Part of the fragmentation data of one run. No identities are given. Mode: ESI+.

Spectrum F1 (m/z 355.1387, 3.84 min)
Vs (> 50 %) | 189.091,203.107,231.102,245.116,291.124,292.118,319.119,337.134,338.125
S (20–50 %) | 273.113

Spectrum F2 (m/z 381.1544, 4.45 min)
Vs (> 50 %) | 164.071,196.097,299.128,317.140,345.135,349.139,363.148
S (20–50 %) | 229.122,271.134,335.152

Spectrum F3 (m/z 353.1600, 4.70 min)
Vs (> 50 %) | 215.107,229.122,243.102,243.138,271.134,289.108,289.144,317.140,335.152,353.163

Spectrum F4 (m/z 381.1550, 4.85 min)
Vs (> 50 %) | 215.107,229.123,257.118,271.133,299.128,303.124,317.139,345.134,363.147,381.158

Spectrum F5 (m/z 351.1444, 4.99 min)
Vs (> 50 %) | 287.129,333.136,351.147
S (20–50 %) | 227.108,241.123,245.117,273.114,305.139,315.124,319.127

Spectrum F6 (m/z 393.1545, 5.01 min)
Vs (> 50 %) | 329.139,375.146,393.158
S (20–50 %) | 227.107,269.118,283.134,287.129,347.151,357.134,361.138

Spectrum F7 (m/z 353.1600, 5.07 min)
Vs (> 50 %) | 173.096,215.107,229.122,257.117,271.134,275.128,289.144,317.139,335.151,353.162

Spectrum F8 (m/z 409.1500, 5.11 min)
Vs (> 50 %) | 345.134,373.167,391.133,409.145
S (20–50 %) | 211.112,241.123,285.113,299.128,331.118,363.141

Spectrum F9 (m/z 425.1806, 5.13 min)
Vs (> 50 %) | 425.186
S (20–50 %) | 227.107,283.133,301.144,343.154,347.150,361.125,361.167,389.163,407.178

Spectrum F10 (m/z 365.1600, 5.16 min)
Vs (> 50 %) | 301.144,329.139,347.152,365.162
S (20–50 %) | 255.138,259.134,283.134,287.129,319.155,333.143

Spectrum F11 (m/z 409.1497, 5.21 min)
Vs (> 50 %) | 391.132,409.145
S (20–50 %) | 257.116,285.149,327.160,331.119,345.134,345.170,373.169,391.186

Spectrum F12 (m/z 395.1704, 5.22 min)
Vs (> 50 %) | 257.117,271.134,285.149,299.129,313.144,317.140,331.155,359.150,377.162,395.173

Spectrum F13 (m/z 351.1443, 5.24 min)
Vs (> 50 %) | 287.129,305.139,333.136,351.147
S (20–50 %) | 227.107,245.117,259.133,273.114,315.159,333.171

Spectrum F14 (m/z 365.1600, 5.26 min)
Vs (> 50 %) | 287.129,301.144,329.139,347.151,365.163
S (20–50 %) | 199.112,227.106,241.122,255.137,319.155

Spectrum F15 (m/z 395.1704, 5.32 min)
Vs (> 50 %) | 253.123,271.133,285.149,299.128,313.144,317.140,331.155,349.166,359.150,377.162

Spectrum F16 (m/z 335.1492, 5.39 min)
Vs (> 50 %) | 289.144,317.140,335.153
S (20–50 %) | 215.106,229.122,243.138,257.116,271.133,275.130,299.128

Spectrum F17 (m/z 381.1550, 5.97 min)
Vs (> 50 %) | 243.102,257.118,303.123,317.139,317.175,345.171,363.144,363.181,381.152
S (20–50 %) | 229.122

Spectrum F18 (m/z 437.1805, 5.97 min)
Vs (> 50 %) | 253.123,271.133,313.144,327.160,341.138,355.155,359.149,373.166,401.156,419.168

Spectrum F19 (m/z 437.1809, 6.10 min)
Vs (> 50 %) | 437.186
S (20–50 %) | 253.123,271.133,285.150,313.144,341.139,359.148,373.166,401.155,419.169

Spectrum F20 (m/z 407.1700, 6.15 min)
Vs (> 50 %) | 389.157,407.173
S (20–50 %) | 241.123,255.138,269.118,283.133,329.139,343.155,361.165,371.144

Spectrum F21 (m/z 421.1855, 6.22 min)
Vs (> 50 %) | 403.176,421.189
S (20–50 %) | 279.138,297.149,311.165,325.143,343.155,357.169,375.180,385.162

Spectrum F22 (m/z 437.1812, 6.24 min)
Vs (> 50 %) | 437.185
S (20–50 %) | 271.133,285.149,295.133,313.144,341.138,355.154,359.149,373.164,419.168

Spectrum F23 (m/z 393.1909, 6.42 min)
Vs (> 50 %) | 241.123,269.119,269.154,315.159,329.139,329.175,357.170,375.138,375.183,393.194

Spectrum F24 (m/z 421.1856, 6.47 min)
Vs (> 50 %) | 421.191
S (20–50 %) | 211.112,283.133,297.149,325.144,343.155,357.170,375.183,385.162,403.173

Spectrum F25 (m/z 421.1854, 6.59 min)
Vs (> 50 %) | 255.138,269.154,283.133,297.149,325.143,343.154,357.170,375.179,385.162,403.174

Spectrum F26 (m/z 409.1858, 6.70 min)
Vs (> 50 %) | 253.123,285.148,313.143,331.154,345.170,349.166,359.149,373.165,391.173
S (20–50 %) | 199.111

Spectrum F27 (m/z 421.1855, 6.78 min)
Vs (> 50 %) | 421.191
S (20–50 %) | 171.117,173.096,283.133,297.149,325.144,343.155,357.171,375.181,403.174

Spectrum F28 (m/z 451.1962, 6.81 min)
Vs (> 50 %) | 135.080,145.101,173.096,267.139,327.160,355.156,387.181,401.162,415.176,433.183

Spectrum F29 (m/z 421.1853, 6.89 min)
Vs (> 50 %) | 255.139,269.155,279.138,297.149,311.128,343.154,357.166,375.181,385.163,403.171

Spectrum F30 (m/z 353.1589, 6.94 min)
Vs (> 50 %) | 353.157
M (5–20 %) | 173.096,187.112,215.107,229.123,247.133,275.127,293.137,335.148,335.182

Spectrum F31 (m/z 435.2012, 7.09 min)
Vs (> 50 %) | 417.192,435.204
S (20–50 %) | 93.070,98.097,297.150,311.164,339.161,357.170,371.186,399.178

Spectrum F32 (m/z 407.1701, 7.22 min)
Vs (> 50 %) | 407.166
S (20–50 %) | 199.112,241.123,311.165,343.191,371.187,389.200
M (5–20 %) | 255.138,297.149,389.159

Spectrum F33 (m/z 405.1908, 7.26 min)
Vs (> 50 %) | 341.175,369.169,387.180
S (20–50 %) | 157.101,171.117,199.112,281.154,285.149,327.159,359.186

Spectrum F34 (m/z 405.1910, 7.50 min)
Vs (> 50 %) | 405.196
S (20–50 %) | 107.086,299.165,341.175,359.186,387.178
M (5–20 %) | 109.065,145.102,281.154,327.160

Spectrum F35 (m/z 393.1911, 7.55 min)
Vs (> 50 %) | 255.139,269.154,283.169,287.164,297.149,315.160,329.175,343.154,361.165,375.182

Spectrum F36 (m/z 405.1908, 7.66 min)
Vs (> 50 %) | 405.197
S (20–50 %) | 107.086,157.102,171.117,281.153,327.160,341.174,345.170,369.170,387.178

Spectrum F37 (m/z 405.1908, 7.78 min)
Vs (> 50 %) | 405.194
S (20–50 %) | 327.159,387.175
M (5–20 %) | 109.101,183.117,225.127,281.154,341.176,359.185,387.219

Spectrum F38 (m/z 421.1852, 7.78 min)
Vs (> 50 %) | 421.183
S (20–50 %) | 403.219
M (5–20 %) | 109.065,135.081,215.107,255.138,297.148,343.154,385.201,403.171

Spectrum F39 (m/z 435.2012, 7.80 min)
Vs (> 50 %) | 435.207
S (20–50 %) | 109.065,417.185
M (5–20 %) | 119.085,131.086,171.117,203.107,297.149,339.159,403.175

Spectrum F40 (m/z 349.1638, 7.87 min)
Vs (> 50 %) | 349.162
M (5–20 %) | 229.124,243.138,271.134,271.167,285.184,303.159,313.180,331.154,331.190

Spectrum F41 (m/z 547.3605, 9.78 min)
Vs (> 50 %) | 547.361
M (5–20 %) | 83.049,107.086,109.065,123.080,133.101,135.117,137.096,149.096,167.107

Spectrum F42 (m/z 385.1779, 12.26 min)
Vs (> 50 %) | 385.179
S (20–50 %) | 123.042
M (5–20 %) | 81.070,97.102,195.100,197.080,255.122,273.119,324.326,371.317

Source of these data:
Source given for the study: environmental samples
Instrument: Q Exactive
Sample: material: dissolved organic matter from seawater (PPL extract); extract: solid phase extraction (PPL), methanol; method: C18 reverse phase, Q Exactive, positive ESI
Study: Lab ETNP 2017 and 2018
Accession: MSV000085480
